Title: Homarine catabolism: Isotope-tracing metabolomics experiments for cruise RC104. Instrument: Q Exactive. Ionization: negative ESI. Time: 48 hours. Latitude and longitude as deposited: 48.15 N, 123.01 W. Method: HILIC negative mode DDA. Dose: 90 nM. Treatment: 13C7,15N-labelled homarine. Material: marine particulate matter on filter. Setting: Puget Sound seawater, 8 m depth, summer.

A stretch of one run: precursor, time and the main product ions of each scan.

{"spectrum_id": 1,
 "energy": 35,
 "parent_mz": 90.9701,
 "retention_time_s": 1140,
 "peak_list": [[90.9701,999],[80.0785,7],[75.9611,7],[74.9895,110],[64.0180,16],[59.9660,11],[59.9616,7],[50.0024,80]]}

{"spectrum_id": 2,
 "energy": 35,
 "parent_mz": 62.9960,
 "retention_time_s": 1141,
 "peak_list": [[62.9961,999]]}

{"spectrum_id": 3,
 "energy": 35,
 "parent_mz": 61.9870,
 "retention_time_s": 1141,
 "peak_list": [[61.9952,437],[61.9872,999],[60.9919,8]]}

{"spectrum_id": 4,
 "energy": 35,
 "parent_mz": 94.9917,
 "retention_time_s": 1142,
 "peak_list": [[94.9917,692],[76.9688,999]]}

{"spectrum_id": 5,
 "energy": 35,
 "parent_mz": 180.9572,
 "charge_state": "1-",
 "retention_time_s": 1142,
 "peak_list": [[158.9752,141],[140.9645,466],[74.9926,999]]}

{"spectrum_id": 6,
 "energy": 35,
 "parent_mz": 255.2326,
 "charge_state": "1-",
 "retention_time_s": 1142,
 "peak_list": [[255.2328,999],[251.9386,8],[250.9387,18],[242.9212,13],[241.9344,11],[241.9228,40],[241.9107,8],[237.9500,11],[229.9434,9],[228.9444,25],[228.9337,26],[228.0879,7],[219.2758,23],[216.9536,10],[215.9540,7],[215.9436,12],[214.9334,12],[192.9503,7],[188.9540,8],[172.9762,17],[163.8254,6],[148.9608,19],[76.9901,8],[74.9926,35],[72.9839,6],[67.0089,6],[66.0755,5],[57.0667,6]]}

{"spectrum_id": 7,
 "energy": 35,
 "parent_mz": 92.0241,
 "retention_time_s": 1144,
 "peak_list": [[92.0241,619],[65.0133,999],[50.0024,82]]}

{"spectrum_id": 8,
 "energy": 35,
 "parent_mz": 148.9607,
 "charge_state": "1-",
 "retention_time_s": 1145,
 "peak_list": [[148.9610,999],[106.0399,38],[74.9926,598]]}

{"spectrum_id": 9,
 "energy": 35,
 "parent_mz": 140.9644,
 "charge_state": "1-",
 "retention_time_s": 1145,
 "peak_list": [[74.9926,999],[63.9613,57]]}

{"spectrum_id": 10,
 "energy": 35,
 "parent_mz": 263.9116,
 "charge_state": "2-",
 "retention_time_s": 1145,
 "peak_list": [[273.4177,248],[272.4200,137],[263.9116,318],[260.4276,187],[259.9271,929],[259.4281,420],[251.4228,356],[250.9228,730],[250.9100,466],[250.4123,398],[246.9355,141],[238.4328,265],[237.9322,999],[237.9198,378],[228.9267,186],[225.4431,398],[224.9423,981],[219.0942,356],[216.4375,236],[215.9371,593],[211.9531,131],[211.4643,149],[202.9471,236],[166.0538,146],[140.8765,127],[123.7058,128],[74.9925,334],[60.9919,137]]}

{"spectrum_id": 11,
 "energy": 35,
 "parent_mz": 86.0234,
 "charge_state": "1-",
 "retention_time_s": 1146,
 "peak_list": [[86.0235,999],[79.6510,42],[79.6433,42],[72.9148,63],[69.7272,39],[68.6969,41],[59.2334,46],[58.2046,48]]}

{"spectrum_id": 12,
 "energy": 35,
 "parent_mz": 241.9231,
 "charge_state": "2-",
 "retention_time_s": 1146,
 "peak_list": [[369.9945,90],[341.5521,110],[330.9143,144],[329.4129,122],[273.7967,87],[250.9391,272],[241.9228,999],[237.9367,109],[229.4445,112],[229.4339,451],[228.9440,156],[228.9329,882],[224.9600,118],[219.8779,257],[216.4438,190],[215.9434,546],[203.4536,155],[202.9538,147],[175.9743,157],[175.2323,95],[123.7029,103],[117.2737,85],[83.6308,94],[76.9899,96],[74.9926,737],[66.9619,88],[59.3231,84],[51.3191,86]]}

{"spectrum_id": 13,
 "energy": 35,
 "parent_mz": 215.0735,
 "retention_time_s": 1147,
 "peak_list": [[215.0736,999],[198.0546,11],[192.9513,31],[188.9532,16],[174.9404,56],[159.0108,25],[158.0074,17],[149.1155,118],[148.9609,193],[147.0999,80],[144.0081,47],[143.9997,49],[142.9962,31],[139.0418,17],[138.0387,24],[132.9832,25],[93.0527,39],[92.0494,27],[74.9926,28],[66.9648,210],[65.9570,110]]}

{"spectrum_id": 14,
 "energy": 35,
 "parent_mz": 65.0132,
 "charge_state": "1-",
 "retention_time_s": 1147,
 "peak_list": [[65.0133,999],[64.9690,5],[64.0055,26]]}

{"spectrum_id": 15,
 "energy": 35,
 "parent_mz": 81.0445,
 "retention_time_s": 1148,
 "peak_list": [[81.0446,999],[67.0225,8],[65.0133,172],[64.0181,42]]}

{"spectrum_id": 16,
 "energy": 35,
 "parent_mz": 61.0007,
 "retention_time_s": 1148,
 "peak_list": [[60.9919,999]]}

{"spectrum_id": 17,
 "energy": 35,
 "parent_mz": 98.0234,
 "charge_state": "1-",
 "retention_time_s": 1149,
 "peak_list": [[98.0235,999],[80.9243,21],[72.9990,27],[72.9384,22],[70.0285,25],[66.0085,42],[55.0518,19]]}

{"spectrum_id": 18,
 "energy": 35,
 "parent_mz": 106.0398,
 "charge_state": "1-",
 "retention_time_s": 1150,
 "peak_list": [[106.0398,999],[79.0289,7],[65.0133,164],[64.0180,100]]}

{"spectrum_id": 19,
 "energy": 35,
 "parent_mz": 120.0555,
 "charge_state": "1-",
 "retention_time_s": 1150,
 "peak_list": [[120.0556,999],[105.0319,21],[102.9223,9],[96.0017,8],[94.9918,76],[93.0082,25],[82.8786,8],[82.1075,8],[79.0289,33],[65.9973,16],[65.0133,44],[61.9872,8]]}

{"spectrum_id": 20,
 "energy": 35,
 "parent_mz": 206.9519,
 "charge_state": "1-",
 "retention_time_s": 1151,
 "peak_list": [[206.9518,999],[132.9833,66],[74.9925,17]]}

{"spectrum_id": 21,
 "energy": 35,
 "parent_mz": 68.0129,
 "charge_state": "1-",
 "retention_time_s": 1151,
 "peak_list": [[68.0129,999],[65.9973,33],[50.0024,380]]}

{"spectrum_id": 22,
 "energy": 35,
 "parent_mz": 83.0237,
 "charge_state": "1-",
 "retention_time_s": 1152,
 "peak_list": [[83.0238,999],[68.0003,7],[65.0133,18],[56.0004,5]]}

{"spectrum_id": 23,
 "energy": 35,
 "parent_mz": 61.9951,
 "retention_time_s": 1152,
 "peak_list": [[61.9952,441],[61.9871,999],[60.9919,7]]}

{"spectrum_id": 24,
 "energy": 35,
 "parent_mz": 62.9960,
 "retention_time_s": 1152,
 "peak_list": [[62.9961,999],[60.9919,8]]}

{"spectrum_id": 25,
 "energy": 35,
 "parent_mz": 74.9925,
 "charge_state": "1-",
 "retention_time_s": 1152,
 "peak_list": [[74.9926,999]]}

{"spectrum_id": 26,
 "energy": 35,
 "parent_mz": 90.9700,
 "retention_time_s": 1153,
 "peak_list": [[90.9701,999],[74.9896,96],[65.0132,12],[64.8865,7],[64.0180,12],[50.0024,107]]}

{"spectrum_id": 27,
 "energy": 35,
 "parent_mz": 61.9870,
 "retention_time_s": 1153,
 "peak_list": [[61.9952,438],[61.9872,999],[60.9919,9]]}

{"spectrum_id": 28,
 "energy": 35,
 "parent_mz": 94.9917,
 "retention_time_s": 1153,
 "peak_list": [[94.9918,679],[76.9688,999]]}

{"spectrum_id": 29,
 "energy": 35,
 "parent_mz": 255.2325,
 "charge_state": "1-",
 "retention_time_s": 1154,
 "peak_list": [[255.2329,999],[250.9395,23],[250.9260,8],[241.9344,11],[241.9228,42],[241.9109,12],[237.9377,8],[229.9441,10],[229.9323,10],[228.9437,13],[228.9328,25],[228.0880,7],[221.1066,16],[219.9277,5],[216.9421,5],[215.9432,10],[214.9331,14],[208.9476,7],[207.9480,14],[204.9633,5],[172.9759,24],[148.9609,15],[93.0084,6],[76.9901,11],[75.9934,7],[74.9926,39],[62.9673,5]]}

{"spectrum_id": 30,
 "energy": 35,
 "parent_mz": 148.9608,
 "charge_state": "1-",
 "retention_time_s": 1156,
 "peak_list": [[148.9609,999],[106.0397,30],[74.9926,542]]}

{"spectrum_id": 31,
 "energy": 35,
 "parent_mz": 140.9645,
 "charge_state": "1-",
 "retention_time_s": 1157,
 "peak_list": [[74.9926,999],[63.9612,50]]}

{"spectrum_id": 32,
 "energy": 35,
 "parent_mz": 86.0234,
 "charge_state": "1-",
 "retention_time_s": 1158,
 "peak_list": [[86.0235,999],[76.2716,59],[76.2354,52],[73.0816,55],[69.8578,65]]}

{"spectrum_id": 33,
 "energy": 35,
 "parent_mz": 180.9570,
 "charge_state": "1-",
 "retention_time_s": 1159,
 "peak_list": [[158.9752,143],[140.9645,433],[74.9925,999]]}

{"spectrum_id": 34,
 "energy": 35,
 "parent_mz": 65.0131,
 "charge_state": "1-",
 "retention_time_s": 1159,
 "peak_list": [[65.0133,999],[64.9690,7],[64.0055,21]]}

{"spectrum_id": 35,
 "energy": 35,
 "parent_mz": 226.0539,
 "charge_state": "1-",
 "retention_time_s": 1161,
 "peak_list": [[226.0540,553],[219.0717,84],[156.0116,999],[141.0005,252],[92.0493,86],[74.9926,54],[57.0334,874]]}

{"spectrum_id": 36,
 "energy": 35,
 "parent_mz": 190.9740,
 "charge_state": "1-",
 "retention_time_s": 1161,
 "peak_list": [[190.9742,999],[164.9387,44],[150.9585,21],[134.9809,6],[132.9834,18],[108.0557,7],[90.9702,18],[74.9926,9]]}

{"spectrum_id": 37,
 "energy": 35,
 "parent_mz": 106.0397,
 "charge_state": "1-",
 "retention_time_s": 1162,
 "peak_list": [[106.0398,999],[79.0289,10],[65.0133,139],[64.0180,112]]}

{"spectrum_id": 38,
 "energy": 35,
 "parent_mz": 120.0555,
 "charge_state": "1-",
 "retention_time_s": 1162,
 "peak_list": [[120.0555,999],[105.0321,13],[98.0123,8],[94.9918,82],[93.0082,20],[90.0084,10],[79.0289,44],[65.9972,10],[65.0132,42],[62.0739,8],[61.9871,20]]}

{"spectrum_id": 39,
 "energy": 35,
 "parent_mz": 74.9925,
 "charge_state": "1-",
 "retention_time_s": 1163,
 "peak_list": [[74.9926,999]]}

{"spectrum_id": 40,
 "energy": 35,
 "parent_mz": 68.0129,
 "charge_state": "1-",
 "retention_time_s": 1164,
 "peak_list": [[68.0129,999],[65.9973,37],[50.0024,357]]}

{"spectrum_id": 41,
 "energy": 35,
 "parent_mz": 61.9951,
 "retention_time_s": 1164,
 "peak_list": [[61.9952,424],[61.9872,999],[60.9919,7]]}

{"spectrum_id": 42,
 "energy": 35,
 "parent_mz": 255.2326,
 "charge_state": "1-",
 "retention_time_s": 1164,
 "peak_list": [[255.2328,999],[250.9396,21],[241.9347,18],[241.9224,24],[241.9107,9],[238.8752,6],[229.9322,10],[228.9438,14],[228.9328,20],[228.0885,7],[220.9371,7],[215.9435,16],[214.9321,7],[208.9486,6],[207.9483,11],[202.9536,10],[194.9588,8],[174.9404,8],[174.0665,6],[172.9760,15],[148.9610,13],[132.9830,6],[76.9901,10],[74.9926,36],[65.0132,5]]}

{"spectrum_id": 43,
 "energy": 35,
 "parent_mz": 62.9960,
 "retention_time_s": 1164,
 "peak_list": [[62.9961,999],[60.9919,7]]}

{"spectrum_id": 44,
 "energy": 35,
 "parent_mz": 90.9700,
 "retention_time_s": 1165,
 "peak_list": [[90.9701,999],[84.0622,7],[74.9895,101],[64.0181,22],[59.9660,10],[50.0024,83]]}

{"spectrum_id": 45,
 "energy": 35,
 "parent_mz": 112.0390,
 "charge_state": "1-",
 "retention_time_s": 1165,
 "peak_list": [[112.0391,999],[70.0646,318],[70.0285,434],[56.0275,252]]}

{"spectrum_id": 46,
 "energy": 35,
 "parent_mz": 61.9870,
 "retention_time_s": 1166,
 "peak_list": [[61.9952,438],[61.9871,999],[60.9919,8]]}

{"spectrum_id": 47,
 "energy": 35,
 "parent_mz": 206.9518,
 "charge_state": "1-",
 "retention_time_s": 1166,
 "peak_list": [[206.9519,999],[132.9833,62],[74.9926,15]]}

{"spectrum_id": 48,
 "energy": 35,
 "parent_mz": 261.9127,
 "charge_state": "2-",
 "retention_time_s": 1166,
 "peak_list": [[505.7403,87],[428.8850,121],[391.5342,83],[350.9047,82],[279.9221,81],[271.4191,402],[270.9191,421],[261.9138,770],[258.4291,441],[257.9288,999],[249.4234,114],[248.9234,257],[245.4392,91],[244.9393,288],[235.9329,492],[231.9491,183],[228.8385,79],[225.4426,78],[224.9424,174],[223.9096,80],[223.4447,82],[222.9442,229],[215.9371,194],[113.2440,85],[75.9931,80],[74.9926,377],[74.1068,86],[60.9919,179]]}

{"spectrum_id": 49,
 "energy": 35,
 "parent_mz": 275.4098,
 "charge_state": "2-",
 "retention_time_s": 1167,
 "peak_list": [[378.8602,98],[318.9104,162],[300.9014,111],[292.9537,99],[275.4097,223],[271.4179,135],[262.9161,156],[262.9008,112],[262.4317,124],[262.4169,94],[261.9179,123],[258.4287,131],[253.4151,158],[249.9659,445],[249.9278,106],[249.9119,490],[249.4301,225],[248.9654,999],[248.9420,317],[248.9305,141],[236.9220,209],[236.4408,125],[221.6835,168],[209.9496,95],[208.9490,457],[192.9717,146],[150.9585,160],[74.9926,252]]}

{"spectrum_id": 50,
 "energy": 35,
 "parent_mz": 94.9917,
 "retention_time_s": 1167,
 "peak_list": [[94.9918,746],[76.9688,999]]}

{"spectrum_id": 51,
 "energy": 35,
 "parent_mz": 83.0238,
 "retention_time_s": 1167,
 "peak_list": [[83.0238,999],[65.9972,6],[65.0133,19]]}
